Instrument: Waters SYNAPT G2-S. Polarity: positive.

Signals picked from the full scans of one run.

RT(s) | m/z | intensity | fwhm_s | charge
256 | 696.650 | 4.8e2 | 102 | -
256 | 251.047 | 4.6e2 | 61 | -
256 | 173.079 | 4.1e2 | 64 | -
256 | 125.108 | 3.8e2 | 89 | -
256 | 414.268 | 3.8e2 | 29 | -
256 | 266.999 | 3.8e2 | 65 | -
256 | 761.607 | 3.4e2 | 54 | -
261 | 341.017 | 1.1e3 | 246 | -
261 | 445.292 | 6.3e2 | 69 | -
261 | 252.170 | 5.5e2 | 40 | -
261 | 437.207 | 5.4e2 | 91 | -
261 | 210.157 | 4.6e2 | 86 | -
261 | 845.669 | 4.4e2 | 20 | -
261 | 709.452 | 4.4e2 | 57 | -
261 | 371.325 | 4.1e2 | 32 | -
261 | 747.551 | 4.0e2 | 20 | -
261 | 824.556 | 3.8e2 | 69 | -
261 | 318.276 | 3.6e2 | 29 | -
261 | 271.152 | 3.1e2 | 40 | -
264 | 607.386 | 8.6e2 | 50 | -
264 | 388.396 | 8.6e2 | 24 | -
264 | 335.167 | 6.4e2 | 62 | -
264 | 835.591 | 6.2e2 | 156 | -
264 | 369.427 | 5.2e2 | 203 | -
264 | 462.266 | 5.0e2 | 25 | -
264 | 761.391 | 4.5e2 | 69 | -
264 | 256.967 | 4.5e2 | 29 | -
264 | 689.193 | 3.9e2 | 37 | -
264 | 238.180 | 3.6e2 | 33 | -
264 | 432.279 | 3.6e2 | 44 | -
268 | 152.107 | 6.1e2 | 229 | -
268 | 237.159 | 5.5e2 | 201 | -
268 | 473.321 | 5.4e2 | 127 | -
268 | 512.414 | 4.3e2 | 50 | -
268 | 126.022 | 4.0e2 | 52 | -
268 | 702.426 | 3.8e2 | 45 | -
268 | 776.567 | 2.9e2 | 32 | -
273 | 137.046 | 7.3e2 | 17 | -
273 | 210.185 | 5.8e2 | 49 | -
273 | 707.121 | 5.8e2 | 33 | -
273 | 645.239 | 5.3e2 | 74 | -
273 | 362.369 | 5.3e2 | 172 | -
273 | 537.482 | 4.8e2 | 57 | -
273 | 246.125 | 4.2e2 | 54 | -
273 | 794.721 | 4.0e2 | 42 | -
273 | 703.406 | 3.9e2 | 32 | -
273 | 250.189 | 2.9e2 | 29 | -
276 | 707.133 | 1.1e3 | 65 | -
276 | 503.106 | 8.2e2 | 94 | -
276 | 837.233 | 8.2e2 | 143 | -
276 | 640.585 | 7.1e2 | 114 | -
276 | 307.201 | 6.1e2 | 183 | -
276 | 167.155 | 6.0e2 | 289 | -
276 | 376.356 | 5.5e2 | 119 | -
276 | 380.293 | 4.1e2 | 101 | -
276 | 359.237 | 3.6e2 | 29 | -
276 | 804.612 | 2.9e2 | 64 | -
281 | 816.649 | 9.0e2 | 143 | -
281 | 668.618 | 8.3e2 | 274 | -
281 | 844.696 | 8.2e2 | 50 | -
281 | 410.185 | 6.4e2 | 126 | -
281 | 153.139 | 6.2e2 | 89 | -
281 | 393.208 | 6.1e2 | 138 | -
281 | 374.340 | 6.0e2 | 130 | -
281 | 811.593 | 5.9e2 | 32 | -
281 | 829.645 | 5.3e2 | 86 | -
281 | 294.928 | 4.4e2 | 121 | -
281 | 283.175 | 4.2e2 | 106 | -
281 | 431.390 | 4.1e2 | 20 | -
281 | 363.309 | 4.0e2 | 111 | -
285 | 312.362 | 6.2e2 | 278 | -
285 | 847.704 | 6.1e2 | 29 | -
285 | 839.648 | 5.8e2 | 49 | -
285 | 799.626 | 4.6e2 | 25 | -
285 | 367.156 | 4.4e2 | 146 | -
285 | 577.520 | 3.5e2 | 24 | -
290 | 813.624 | 1.1e3 | 44 | -
290 | 752.233 | 8.8e2 | 77 | -
290 | 673.336 | 8.0e2 | 131 | -
290 | 311.294 | 5.0e2 | 261 | -
290 | 805.418 | 4.5e2 | 72 | -
290 | 802.632 | 4.1e2 | 74 | -
290 | 437.235 | 3.5e2 | 65 | -
290 | 718.518 | 3.3e2 | 44 | -
290 | 688.517 | 3.2e2 | 37 | -
293 | 787.589 | 8.2e2 | 134 | -
293 | 845.673 | 5.9e2 | 69 | -
293 | 552.632 | 3.5e2 | 77 | -
293 | 357.240 | 2.4e2 | 33 | -
297 | 472.352 | 9.8e2 | 82 | -
297 | 745.545 | 7.4e2 | 123 | -
297 | 789.622 | 6.1e2 | 40 | -
297 | 509.358 | 4.2e2 | 42 | -
297 | 748.548 | 4.0e2 | 77 | -
297 | 360.957 | 3.9e2 | 33 | -
297 | 370.387 | 2.7e2 | 44 | -
301 | 843.664 | 1.1e3 | 32 | -
301 | 843.690 | 9.9e2 | 40 | -
301 | 383.252 | 8.3e2 | 99 | -
301 | 804.641 | 7.2e2 | 94 | -
